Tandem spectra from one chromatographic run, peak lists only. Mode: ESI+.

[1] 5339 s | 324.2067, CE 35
212.0854 3
268.1745 100
306.2986 2

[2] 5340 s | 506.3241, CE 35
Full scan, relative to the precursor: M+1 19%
291.2197 7
334.3130 2
365.3868 74
421.0564 3
445.2660 4
447.4361 2
474.5811 2
475.2685 2
477.3664 2
488.3197 100

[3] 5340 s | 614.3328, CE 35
310.8858 19
433.3188 29
455.2352 20
469.6687 24
554.4924 21
564.5231 20
595.4979 100
596.3860 94
597.3976 31
598.5169 54

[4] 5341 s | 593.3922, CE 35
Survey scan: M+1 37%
222.0701 6
334.2763 7
346.2849 4
351.2983 100
363.2658 3
447.4485 8
533.5131 4
574.5853 3
575.4672 10
576.5075 6

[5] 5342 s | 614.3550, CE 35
311.3214 32
425.3917 25
555.7388 28
568.1094 29
569.5667 32
579.2482 24
595.4762 55
596.4662 93
597.6025 100
598.7090 25

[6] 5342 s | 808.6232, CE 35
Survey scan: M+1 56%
313.2537 10
419.3046 17
478.3813 3
496.4705 100
566.5237 2
630.5964 2
643.5206 1
661.5002 4
715.4442 2
790.3400 16

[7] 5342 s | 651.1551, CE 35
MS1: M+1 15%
271.0942 100
409.3361 29
433.2917 6
439.4384 12
519.2673 60
565.2962 6
618.9432 5
619.5807 44
632.3978 14
633.5571 15

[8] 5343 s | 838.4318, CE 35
489.1624 5
531.5659 22
677.5252 37
691.5408 20
709.3655 100
763.5424 19
777.1481 5
794.2144 5
819.8174 12
820.6052 11

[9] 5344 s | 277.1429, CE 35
82.9403 100
153.0129 18
195.2294 20
218.9509 17
220.9446 23
231.2142 17
233.1131 17
235.2177 39
249.1080 35
259.2128 65

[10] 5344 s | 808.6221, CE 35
313.3619 6
419.3616 12
478.4356 2
496.4730 100
501.5015 3
558.4272 2
612.3835 2
715.5143 3
772.3796 2
790.4182 15

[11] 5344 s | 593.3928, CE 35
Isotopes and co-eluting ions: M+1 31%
205.2001 3
222.1171 8
334.2524 9
346.3743 5
351.3354 100
363.3521 6
447.5020 8
533.4587 3
575.4003 11
576.5299 7

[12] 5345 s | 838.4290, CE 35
531.5518 27
677.5890 64
691.4632 29
708.8335 7
709.4427 100
763.5288 33
777.5916 5
806.3821 6
819.7103 6
820.5740 19

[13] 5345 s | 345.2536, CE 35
174.1209 22
188.0807 21
206.1126 20
244.1784 39
246.1414 25
286.2571 100
309.2059 31
326.2510 21
327.2623 49
328.2973 80

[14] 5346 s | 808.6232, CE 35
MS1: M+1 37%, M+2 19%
419.3913 16
437.2335 1
496.4755 100
566.3883 2
612.5508 2
661.4369 2
687.4730 2
730.0358 1
750.1800 1
790.2678 8

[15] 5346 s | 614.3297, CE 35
351.2399 18
555.2018 17
567.7549 22
569.4428 35
582.7197 17
586.7536 16
595.6664 100
596.5823 43
597.4648 46
598.5150 51

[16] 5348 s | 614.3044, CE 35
418.9047 20
423.3304 20
499.8176 20
541.6135 27
567.8609 26
569.5471 27
579.1309 28
595.5624 100
596.5582 63
597.6213 34

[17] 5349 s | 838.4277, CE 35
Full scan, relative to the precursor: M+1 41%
489.4890 5
531.5319 31
677.5357 34
691.5923 24
709.3924 100
763.4413 31
794.6588 4
806.4052 5
819.8622 8
820.6967 12

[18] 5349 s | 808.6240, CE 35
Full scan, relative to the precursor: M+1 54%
419.3375 15
420.4554 5
437.4437 2
478.4643 2
479.4562 1
496.4842 100
497.4945 26
790.7153 2
791.5466 4

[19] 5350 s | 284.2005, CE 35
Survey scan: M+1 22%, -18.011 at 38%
130.0243 24
156.0093 33
157.0243 100
158.1262 9
186.1064 10
199.0675 7
200.0643 13
254.3168 9
256.1760 46
266.2577 10

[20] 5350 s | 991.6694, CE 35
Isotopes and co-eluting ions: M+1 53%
419.2968 3
478.5092 49
496.4061 100
510.4221 7
599.3501 9
803.8696 1
810.0334 1
932.8235 2
954.5605 1
973.6932 5

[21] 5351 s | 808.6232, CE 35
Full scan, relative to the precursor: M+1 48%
313.2832 8
419.3763 12
420.4766 4
437.3087 2
463.5042 1
478.5215 2
479.3683 2
496.4946 100
497.4621 23
791.5436 3

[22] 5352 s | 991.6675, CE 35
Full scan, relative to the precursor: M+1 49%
419.2994 1
478.4045 38
496.4771 100
510.5515 6
599.3600 8

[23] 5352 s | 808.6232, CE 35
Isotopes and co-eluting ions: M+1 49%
313.3223 8
419.3776 14
420.4224 3
437.2818 1
478.5629 3
479.4497 2
496.4440 100
497.4836 26
791.0283 2
791.7249 2

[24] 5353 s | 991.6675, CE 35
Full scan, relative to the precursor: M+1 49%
478.3969 40
479.4483 8
496.4133 100
497.5091 20
510.4900 6
599.3633 10
679.5175 2
932.3904 1
973.6899 1

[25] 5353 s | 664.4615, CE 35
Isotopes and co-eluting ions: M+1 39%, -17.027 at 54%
535.2174 14
551.3776 18
552.4307 13
559.4222 6
603.5621 6
607.3047 45
608.4388 25
645.6260 8
646.7183 27
647.4583 100

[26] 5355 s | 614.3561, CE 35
277.3129 20
311.2418 22
439.2249 22
484.5148 24
567.8335 25
577.4009 27
581.4774 23
585.5038 25
595.5179 57
596.5644 100

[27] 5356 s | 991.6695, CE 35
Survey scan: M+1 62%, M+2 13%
419.3381 1
478.4332 38
479.5595 5
496.4016 100
497.3983 14
510.4026 5
599.4305 9
600.4510 1
932.6877 1
974.1926 1

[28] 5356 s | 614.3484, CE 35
365.2957 14
425.3027 16
431.4211 13
441.3733 16
472.3043 14
571.4814 14
578.2700 15
595.4340 55
596.4612 100
597.4299 18

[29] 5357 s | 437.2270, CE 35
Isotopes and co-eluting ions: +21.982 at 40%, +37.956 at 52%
193.1513 21
211.0519 53
227.0147 29
229.1799 23
325.9454 51
376.2963 40
392.2922 32
418.4115 42
419.2758 100
420.0916 43

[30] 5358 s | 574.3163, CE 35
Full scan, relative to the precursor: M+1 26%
181.9735 9
184.9504 9
203.1056 2
244.1298 8
262.1152 100
313.3900 7
478.4793 3
542.4094 2
555.5240 10
556.4131 30

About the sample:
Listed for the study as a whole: Petroselinum crispum, blank sample
Instrument: LTQ-FT (Thermo Fisher Scientific)
Sample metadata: treatment: cultivation shelf grown; tissue: root; cultivar: Paramount
Study: LC-MS analysis of parsley
